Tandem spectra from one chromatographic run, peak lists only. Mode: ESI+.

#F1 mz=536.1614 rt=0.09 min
strong (>30%): 149.044 281.050 299.061 415.035
medium (5-30%): 167.055 221.083 223.063 239.094 341.017 344.975 359.027
weak (<5%): 225.042

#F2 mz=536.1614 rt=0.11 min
strong (>30%): 503.325 519.346
medium (5-30%): 281.163 518.664

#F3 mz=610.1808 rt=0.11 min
strong (>30%): 355.069
medium (5-30%): 149.044 167.055 221.083 239.094 281.050 285.009 299.061 400.984 415.035 418.995
weak (<5%): 344.975

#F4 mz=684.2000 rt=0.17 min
strong (>30%): 149.044 221.083 225.042 285.009 341.017 359.027
medium (5-30%): 167.055 223.063 239.094 281.050 299.061 324.986 355.069 400.983 418.995 429.085

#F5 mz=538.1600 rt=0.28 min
strong (>30%): 149.045 281.050 283.048 299.061 300.062 301.058 417.033
medium (5-30%): 150.043 151.041 167.055 169.051 221.084 223.064 225.057 239.093 282.051 343.013 344.976 345.976 346.973 359.028 360.028 361.025 415.033 416.035 505.105
weak (<5%): 241.092 328.962

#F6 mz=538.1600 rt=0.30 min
strong (>30%): 505.268 521.276
medium (5-30%): 281.155 283.157 520.463
weak (<5%): 282.103 519.576

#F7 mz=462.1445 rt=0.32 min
strong (>30%): 445.277
medium (5-30%): 381.386 399.406 417.425 444.242
weak (<5%): 341.334 416.187

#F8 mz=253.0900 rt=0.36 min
strong (>30%): 196.251 235.205
medium (5-30%): 169.180 195.115 211.033 217.275 236.275
weak (<5%): 113.121 137.179 155.130 165.120 177.186 193.168 194.241 212.058 225.154

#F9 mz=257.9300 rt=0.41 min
strong (>30%): 257.932
medium (5-30%): 134.864 153.885 175.857 178.033 205.032 231.821 237.089

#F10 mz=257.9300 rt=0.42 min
strong (>30%): 241.258
medium (5-30%): 196.924 198.116 199.112 217.063 238.734 242.034
weak (<5%): 126.043 128.167 141.103 153.115 155.862 216.177

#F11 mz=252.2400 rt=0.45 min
strong (>30%): 180.228
medium (5-30%): 138.174 153.136 155.151 180.844 234.212 235.257
weak (<5%): 113.087

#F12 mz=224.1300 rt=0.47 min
strong (>30%): 110.134 124.168 138.074 152.194 166.193 183.215 206.233 207.072
medium (5-30%): 139.134 140.174 153.112 168.209 182.151 183.829 189.060 208.133

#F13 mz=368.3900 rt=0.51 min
strong (>30%): 350.271 351.262
medium (5-30%): 210.192 213.126 224.040 231.244 233.137 257.066 263.309 267.237 281.229 307.265 308.288 309.182 323.128 324.131 325.186 327.217 333.262 341.156 342.279
weak (<5%): 184.124 284.142 297.358 305.304 312.802 337.890 359.279

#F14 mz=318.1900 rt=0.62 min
strong (>30%): 277.140 300.077 301.269
medium (5-30%): 99.059 157.110 169.164 179.196 215.114 253.208 256.967 258.100 259.047 274.285 283.246
weak (<5%): 206.012 231.154 288.277 291.040 302.044

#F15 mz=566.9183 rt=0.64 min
strong (>30%): 507.180 521.455 523.182 548.638 549.580
medium (5-30%): 179.956 348.327 377.133 380.369 407.399 449.250 450.228 451.253 465.787 469.067 471.079 476.045 488.269 491.726 493.685 504.184 507.895 511.530 522.091 525.969 530.918 532.896 550.366

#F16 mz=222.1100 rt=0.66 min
strong (>30%): 162.066 181.042 204.199
medium (5-30%): 150.184 153.913 166.077 203.172 205.119

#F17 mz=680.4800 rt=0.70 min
strong (>30%): 662.819 680.476
medium (5-30%): 173.876 395.330 427.350 428.389 465.097 469.920 486.528 495.707 546.971 559.099 578.671 582.503 583.178 585.552 596.354 601.241 606.273 618.152 619.964 621.309 624.596 637.191 645.282 663.692 671.269 672.639

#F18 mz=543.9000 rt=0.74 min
strong (>30%): 481.400 484.231 525.369 526.275 527.379
medium (5-30%): 179.225 347.275 365.367 383.410 392.656 403.294 405.400 413.251 444.178 446.176 455.376 463.455 469.404 483.207 485.091 498.848 499.693 502.240 508.307 509.494 512.674 514.209 520.362

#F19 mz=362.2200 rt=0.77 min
strong (>30%): 299.288 302.162 344.300 345.322
medium (5-30%): 149.177 163.146 169.025 179.209 215.170 229.275 248.055 257.260 264.302 265.138 272.714 281.238 286.263 288.313 300.319 303.087 304.268 308.347 320.237 321.166 323.130 331.358 334.348 346.153

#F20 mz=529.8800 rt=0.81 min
strong (>30%): 355.761 412.255 441.407 449.352 467.419 470.133 511.557 512.345 513.361 521.601
medium (5-30%): 157.102 195.249 382.473 397.852 400.243 432.336 444.976 454.368 466.365 468.653 471.326 484.721 485.387 494.372 498.922 500.546 508.102 510.839

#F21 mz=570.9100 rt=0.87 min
strong (>30%): 527.152 530.137 552.785 553.573
medium (5-30%): 269.323 401.299 431.176 439.154 440.448 453.129 454.966 457.319 473.156 482.555 489.421 493.473 499.231 507.328 508.297 511.074 513.522 515.275 516.215 534.591 535.645 541.379 554.413 562.477

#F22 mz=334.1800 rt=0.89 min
strong (>30%): 169.214 171.132 289.277 317.336
medium (5-30%): 97.070 111.121 113.098 126.070 131.175 137.088 149.065 153.098 157.153 167.054 183.125 201.126 234.168 241.202 248.103 262.035 271.220 272.000 273.343 274.339 275.155 293.039 299.293
weak (<5%): 324.852

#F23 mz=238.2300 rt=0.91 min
strong (>30%): 166.171 197.052
medium (5-30%): 139.963 141.186 166.908 178.203
weak (<5%): 159.160 179.173 194.199 198.028 203.054

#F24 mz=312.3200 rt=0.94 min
strong (>30%): 253.266 295.305 303.366
medium (5-30%): 95.107 137.179 142.007 180.159 183.149 204.099 215.261 219.236 229.245 239.134 241.272 252.040 254.153 265.281 271.160 277.336 282.289 283.339
weak (<5%): 220.855 238.223

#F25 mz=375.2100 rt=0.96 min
strong (>30%): 333.129 357.222
medium (5-30%): 111.083 149.002 153.146 184.138 189.035 200.256 214.240 235.015 251.088 255.319 257.009 261.205 265.131 267.702 277.165 290.343 297.309 315.337 317.171 319.393 331.245 347.259 348.256 358.184 359.353 360.352

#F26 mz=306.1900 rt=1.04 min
strong (>30%): 200.227 248.186 260.258 262.140 264.305 288.283 289.347
medium (5-30%): 154.192 181.007 206.254 209.202 218.862 250.023 263.142 270.297 271.246 277.327

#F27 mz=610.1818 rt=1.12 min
strong (>30%): 355.069
medium (5-30%): 149.044 167.055 221.084 239.094 281.050 285.009 299.061 400.984 415.035 418.994
weak (<5%): 344.975

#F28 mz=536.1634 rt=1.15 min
strong (>30%): 149.045 281.051 299.061 415.035
medium (5-30%): 167.055 221.084 223.063 239.094 341.017 344.976 359.028
weak (<5%): 225.042

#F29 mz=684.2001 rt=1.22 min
strong (>30%): 149.044 221.083 225.042 285.009 341.016 355.068 359.027
medium (5-30%): 167.055 223.062 239.094 281.050 299.061 324.987 400.983 418.994
weak (<5%): 429.086 475.005

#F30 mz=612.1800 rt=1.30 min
strong (>30%): 355.068 356.069 357.066
medium (5-30%): 149.044 167.055 221.083 222.084 223.080 239.093 240.097 241.091 281.050 283.047 285.008 286.009 287.005 299.060 300.061 301.058 402.980 417.035 420.992
weak (<5%): 151.041 282.049 415.035

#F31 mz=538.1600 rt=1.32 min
strong (>30%): 149.044 281.050 283.048 299.061 300.061 301.058 417.034
medium (5-30%): 150.043 151.041 167.055 169.052 221.084 223.063 225.058 282.051 343.016 344.975 345.976 346.973 359.027 361.026 415.035 416.037
weak (<5%): 239.094 241.091 360.023 401.862 505.103

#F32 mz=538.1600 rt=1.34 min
strong (>30%): 505.274 521.328
medium (5-30%): 281.113 282.253 283.146 520.329

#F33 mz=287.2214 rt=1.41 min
strong (>30%): 245.197
medium (5-30%): 129.120 154.179 157.109 175.141 185.230 197.071 225.040 228.282 231.112 246.056 258.837 271.076
weak (<5%): 230.175 247.185

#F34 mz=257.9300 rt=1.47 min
strong (>30%): 257.932
medium (5-30%): 98.976 113.059 115.877 132.967 154.943 164.113 172.953 178.036 196.963 212.873 213.975 214.952 239.988 241.103 254.291

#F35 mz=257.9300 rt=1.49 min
strong (>30%): 197.109 198.241 217.053
medium (5-30%): 99.085 109.151 144.043 166.211 195.032 199.163 201.225 215.247 215.931 222.231 223.237 230.211 242.238
weak (<5%): 88.118

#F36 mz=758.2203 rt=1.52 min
strong (>30%): 149.044 167.055 221.083 225.042 281.050 299.060 341.016 344.975 359.027
medium (5-30%): 162.985 184.073 239.094 256.739 261.992 285.008 348.060 355.069 359.319 366.205 415.032 427.952 541.911
weak (<5%): 177.868 489.662 520.251

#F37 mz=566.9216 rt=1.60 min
strong (>30%): 549.402
medium (5-30%): 381.199 391.410 421.163 428.440 466.323 469.212 478.130 479.444 483.169 488.658 491.311 493.325 503.439 507.101 508.245 511.344 522.438 523.398 524.563 526.166 530.732 531.600 534.593 544.000 548.445 550.146 556.278

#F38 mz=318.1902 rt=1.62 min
strong (>30%): 157.052 258.201 300.308 301.320
medium (5-30%): 123.058 143.144 155.200 197.247 208.265 216.251 224.271 233.248 240.251 241.292 244.176 256.957 259.151 273.317 276.192 277.058
weak (<5%): 78.998 192.175 205.818 238.246 274.237 290.307 295.132 316.083

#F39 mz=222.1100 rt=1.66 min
strong (>30%): 178.219 181.002
medium (5-30%): 125.162 144.087 148.192 149.966 152.123 163.157 179.133 187.948 194.218
weak (<5%): 119.160 169.873

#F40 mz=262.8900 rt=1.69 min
strong (>30%): 245.177
medium (5-30%): 123.144 137.084 171.158 189.199 217.240 220.931 221.914 246.245
weak (<5%): 133.114 143.176 165.052 185.197 234.272

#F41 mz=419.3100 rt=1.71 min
strong (>30%): 127.143 356.312 359.258 377.121 401.280 402.392
medium (5-30%): 136.918 149.044 152.928 184.783 259.222 274.697 279.285 293.316 297.353 299.223 301.039 314.339 321.376 335.338 338.408 360.154 361.064 363.322 375.211 376.317 378.206 403.186

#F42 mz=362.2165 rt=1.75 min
strong (>30%): 247.236 345.261
medium (5-30%): 149.164 171.175 265.272 299.243 300.322 303.101 305.114 317.386 319.088 321.269 346.250
weak (<5%): 139.144 224.264 241.236 304.108 306.341 318.343 327.334 329.332

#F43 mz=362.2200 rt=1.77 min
strong (>30%): 264.257 299.339 302.301 303.220 317.281 320.934 344.253 345.305
medium (5-30%): 137.154 229.278 271.202 272.237 280.745 285.286 300.229 301.165 304.094 316.298 318.325 319.895 335.049 346.414
weak (<5%): 195.247 199.039 319.112 347.285

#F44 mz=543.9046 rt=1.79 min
strong (>30%): 484.212 487.573 525.664 526.394 527.462
medium (5-30%): 225.140 285.312 291.300 323.022 329.226 369.139 383.676 420.479 425.105 438.228 439.129 445.423 446.269 456.219 467.393 468.149 481.382 485.477 499.343 499.964 500.814 509.566 523.380

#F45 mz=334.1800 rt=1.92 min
strong (>30%): 271.316 289.305 317.367
medium (5-30%): 122.100 157.166 211.056 214.028 237.288 255.286 259.258 264.278 275.108 276.341 289.949 293.316 319.314
weak (<5%): 181.211 245.886

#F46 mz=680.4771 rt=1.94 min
strong (>30%): 583.058 662.351 663.154
medium (5-30%): 359.213 416.789 488.366 522.149 536.323 540.139 550.434 560.480 568.354 582.304 591.292 599.405 612.313 620.207 621.327 622.376 624.750 636.855 644.715 648.457 658.733 659.391 671.271 672.209 674.126

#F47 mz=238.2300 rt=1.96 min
strong (>30%): 124.059 197.187 220.236 221.206
medium (5-30%): 163.197 178.147 179.001 180.074 194.791 196.242
weak (<5%): 140.166

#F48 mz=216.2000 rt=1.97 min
strong (>30%): 198.185
medium (5-30%): 140.143 142.995 155.997
weak (<5%): 184.069 184.928 186.228 190.995 193.226 197.941

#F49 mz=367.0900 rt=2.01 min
strong (>30%): 309.172 349.274
medium (5-30%): 117.144 147.171 167.144 223.251 245.162 256.982 269.159 279.333 305.761 307.053 310.349 321.400 322.084 324.277 340.156 350.276
weak (<5%): 122.159 209.261 236.225 239.278 246.218 263.834 277.215 283.279 289.331

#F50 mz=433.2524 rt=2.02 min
strong (>30%): 98.984
medium (5-30%): 106.916 132.955 208.951 210.950 345.888 374.870
weak (<5%): 108.870 360.733

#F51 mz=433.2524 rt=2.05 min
strong (>30%): 321.046 323.136 415.245 416.474
medium (5-30%): 111.116 185.230 265.851 275.240 299.245 319.037 335.067 343.147 345.192 348.231 359.256 369.843 371.049 373.067 374.177 376.250 388.404 389.192 397.375
weak (<5%): 298.338 331.404 351.061 385.030 390.196

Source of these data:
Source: Homo sapiens
Instrument: LTQ Orbitrap Velos
Material: primary human airway epithelial cells
Method: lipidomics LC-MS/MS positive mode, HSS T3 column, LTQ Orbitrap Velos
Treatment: icMERS-CoV infection
Time: 12 h
Title: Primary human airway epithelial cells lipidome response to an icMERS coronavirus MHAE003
